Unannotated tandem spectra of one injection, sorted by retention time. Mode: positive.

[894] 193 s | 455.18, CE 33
# mass	norm. int.
239.08	100

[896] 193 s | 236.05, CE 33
# mass	norm. int.
218.06	100
219.07	19

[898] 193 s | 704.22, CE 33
# mass	norm. int.
524.34	42
542.15	19
654.46	5
686.26	100

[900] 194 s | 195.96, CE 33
# mass	norm. int.
163.15	43
164.00	100
167.10	4
177.12	25
178.03	16
179.12	7
181.67	7

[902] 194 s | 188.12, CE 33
# mass	norm. int.
169.95	100

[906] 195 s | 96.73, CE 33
# mass	norm. int.
95.83	67
96.89	100

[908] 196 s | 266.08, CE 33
# mass	norm. int.
231.14	100

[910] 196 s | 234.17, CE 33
# mass	norm. int.
217.10	100

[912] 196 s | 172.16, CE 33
# mass	norm. int.
154.31	16
155.01	100

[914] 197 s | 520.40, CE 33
# mass	norm. int.
503.38	100
504.32	5

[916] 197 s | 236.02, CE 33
# mass	norm. int.
158.92	100
218.64	11

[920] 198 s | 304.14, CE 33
# mass	norm. int.
199.06	17
286.80	100

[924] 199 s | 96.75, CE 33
# mass	norm. int.
95.89	95
96.82	100

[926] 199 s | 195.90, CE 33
# mass	norm. int.
163.18	22
163.94	100
176.97	7
177.95	4
181.84	5

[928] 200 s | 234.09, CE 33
# mass	norm. int.
217.11	100

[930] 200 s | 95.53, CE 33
# mass	norm. int.
94.89	79
95.96	100

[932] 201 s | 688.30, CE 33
# mass	norm. int.
493.62	8
494.29	79
526.23	100
656.25	28

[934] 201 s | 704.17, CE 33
# mass	norm. int.
524.35	50
542.33	8
654.37	7
685.54	11
686.20	100

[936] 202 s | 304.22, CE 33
# mass	norm. int.
199.16	17
285.38	4
286.79	100

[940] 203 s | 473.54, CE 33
# mass	norm. int.
162.96	100
164.10	9
375.44	6

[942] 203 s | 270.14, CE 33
# mass	norm. int.
83.95	100
224.17	11
251.95	74

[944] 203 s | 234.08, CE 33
# mass	norm. int.
217.09	100

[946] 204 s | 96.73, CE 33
# mass	norm. int.
54.90	1
78.89	1
96.84	100

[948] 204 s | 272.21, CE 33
# mass	norm. int.
83.91	100
84.87	17
253.10	33
254.09	56
255.11	14

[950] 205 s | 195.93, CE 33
# mass	norm. int.
163.17	22
163.88	100
177.05	34
177.95	9
181.71	6

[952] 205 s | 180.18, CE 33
# mass	norm. int.
132.02	12
132.88	63
133.94	71
135.05	14
148.09	5
161.07	9
162.15	20
163.09	100

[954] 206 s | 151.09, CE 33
# mass	norm. int.
123.05	100
124.05	37
151.03	30

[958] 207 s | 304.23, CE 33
# mass	norm. int.
199.20	12
257.15	14
258.13	10
285.17	40
285.77	4
286.66	100

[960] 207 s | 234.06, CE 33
# mass	norm. int.
217.12	100

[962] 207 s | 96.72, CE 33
# mass	norm. int.
95.82	100
96.82	95

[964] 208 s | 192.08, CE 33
# mass	norm. int.
174.96	100

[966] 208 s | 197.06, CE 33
# mass	norm. int.
135.03	53
161.11	11
163.86	33
178.99	100

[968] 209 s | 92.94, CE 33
# mass	norm. int.
60.84	31
74.90	4
93.13	100

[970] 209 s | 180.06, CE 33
# mass	norm. int.
131.93	9
132.90	42
134.03	36
134.97	6
148.02	4
160.98	7
162.14	12
163.15	100

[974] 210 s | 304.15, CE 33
# mass	norm. int.
199.07	20
285.28	6
286.41	22
287.04	100

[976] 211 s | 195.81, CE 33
# mass	norm. int.
162.94	19
163.89	100
177.06	6
178.06	4

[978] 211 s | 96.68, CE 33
# mass	norm. int.
68.96	1
78.95	1
96.87	100

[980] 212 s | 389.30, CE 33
# mass	norm. int.
312.31	9
313.35	100
314.31	29
325.15	50
326.35	18
343.26	15
344.34	6
370.56	15
371.31	78
372.30	33

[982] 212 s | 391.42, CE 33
# mass	norm. int.
149.01	11
313.25	29
314.30	81
315.26	14
325.35	5
326.31	44
327.38	8
344.32	15
372.39	100
373.36	22

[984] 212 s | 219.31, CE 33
# mass	norm. int.
69.90	5
88.06	22
101.88	18
105.93	21
174.17	5
200.24	100
201.17	14

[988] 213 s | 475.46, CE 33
# mass	norm. int.
163.10	100
164.11	8
375.41	6
457.43	9
458.40	5

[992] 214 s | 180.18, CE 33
# mass	norm. int.
132.06	7
133.01	76
134.04	100
135.06	19
161.02	7
162.02	10
163.01	67

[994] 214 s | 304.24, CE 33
# mass	norm. int.
199.17	20
285.39	5
286.02	4
286.81	100

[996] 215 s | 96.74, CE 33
# mass	norm. int.
81.24	1
96.86	100

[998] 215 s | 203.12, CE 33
# mass	norm. int.
159.06	100
160.22	11
183.96	7
185.08	13

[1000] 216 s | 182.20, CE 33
# mass	norm. int.
132.92	45
133.96	100
135.01	42
135.95	7

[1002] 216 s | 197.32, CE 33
# mass	norm. int.
122.03	5
135.90	4
149.88	6
150.96	17
152.17	8
155.32	8
163.05	65
164.05	91
165.06	44
166.12	21
168.07	14
176.65	6
178.07	15
179.00	67
180.20	100
181.16	48
182.25	6

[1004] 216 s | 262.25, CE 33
# mass	norm. int.
200.23	100
201.26	12
244.29	12

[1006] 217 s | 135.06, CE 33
# mass	norm. int.
89.00	3
135.04	100

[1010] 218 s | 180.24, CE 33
# mass	norm. int.
131.98	10
133.01	74
133.96	100
134.94	16

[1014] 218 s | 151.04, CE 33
# mass	norm. int.
122.02	19
123.01	100
124.13	10
150.95	33

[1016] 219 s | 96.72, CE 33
# mass	norm. int.
69.05	1
96.90	100

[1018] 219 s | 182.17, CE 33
# mass	norm. int.
133.10	55
134.07	100
135.09	42
136.02	6

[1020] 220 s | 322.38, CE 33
# mass	norm. int.
305.13	100

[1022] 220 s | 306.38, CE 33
# mass	norm. int.
244.23	100
245.30	14

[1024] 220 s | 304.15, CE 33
# mass	norm. int.
199.07	23
285.39	8
286.45	53
287.07	100

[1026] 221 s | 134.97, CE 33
# mass	norm. int.
88.85	19
107.08	2
117.03	1
135.00	100

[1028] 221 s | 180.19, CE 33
# mass	norm. int.
132.08	14
133.06	78
134.07	100
135.06	18
161.94	5
163.08	25

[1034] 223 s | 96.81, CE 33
# mass	norm. int.
69.03	1
96.86	100

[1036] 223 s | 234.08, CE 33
# mass	norm. int.
104.92	6
186.11	30
216.30	22
217.10	100

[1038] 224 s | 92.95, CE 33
# mass	norm. int.
60.82	31
74.96	2
93.01	100

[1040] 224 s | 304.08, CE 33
# mass	norm. int.
172.16	6
199.07	15
200.18	100
218.17	16
285.34	5
286.30	21
286.97	67

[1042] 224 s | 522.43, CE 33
# mass	norm. int.
192.06	14
193.09	6
227.20	5
328.18	9
329.21	100
330.26	18
331.18	6
502.94	7
503.69	22
504.51	36
505.38	23

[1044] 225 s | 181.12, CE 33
# mass	norm. int.
132.01	7
133.03	68
134.04	100
135.00	24
148.95	4
161.87	5
162.99	21

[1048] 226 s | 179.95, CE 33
# mass	norm. int.
131.45	5
132.13	31
133.07	100
134.01	40
151.13	5
161.03	5
162.16	8
163.13	33

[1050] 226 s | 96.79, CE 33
# mass	norm. int.
95.91	100
96.98	73

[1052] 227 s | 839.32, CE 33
# mass	norm. int.
627.52	5
659.32	40
677.38	4
788.63	6
789.39	10
802.59	7
820.79	21
821.47	100

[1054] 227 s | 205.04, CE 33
# mass	norm. int.
149.00	6
157.91	5
168.88	12
169.90	30
186.07	56
187.12	100
188.04	5

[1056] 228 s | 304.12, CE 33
# mass	norm. int.
199.06	20
285.24	5
286.05	5
286.79	100

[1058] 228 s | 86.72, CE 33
# mass	norm. int.
68.92	1
86.97	100

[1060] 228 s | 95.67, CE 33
# mass	norm. int.
62.92	1
95.84	100

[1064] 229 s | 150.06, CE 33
# mass	norm. int.
122.12	4
123.00	6
130.10	3
131.06	16
132.02	17
133.08	2
147.91	1
150.00	100

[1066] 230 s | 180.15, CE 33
# mass	norm. int.
132.11	11
133.07	65
134.05	62
135.16	11
161.00	6
161.90	5
163.01	100

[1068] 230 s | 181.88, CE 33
# mass	norm. int.
132.99	47
133.95	100
135.00	36
150.03	4
162.88	6
164.05	10

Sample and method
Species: Nicotiana tabacum
Sample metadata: material: leaf; method: LC-MS positive ion mode, Thermo LTQ; strain: White Burley
Study: M-CMV infected Nicotiana tabacum
Accession: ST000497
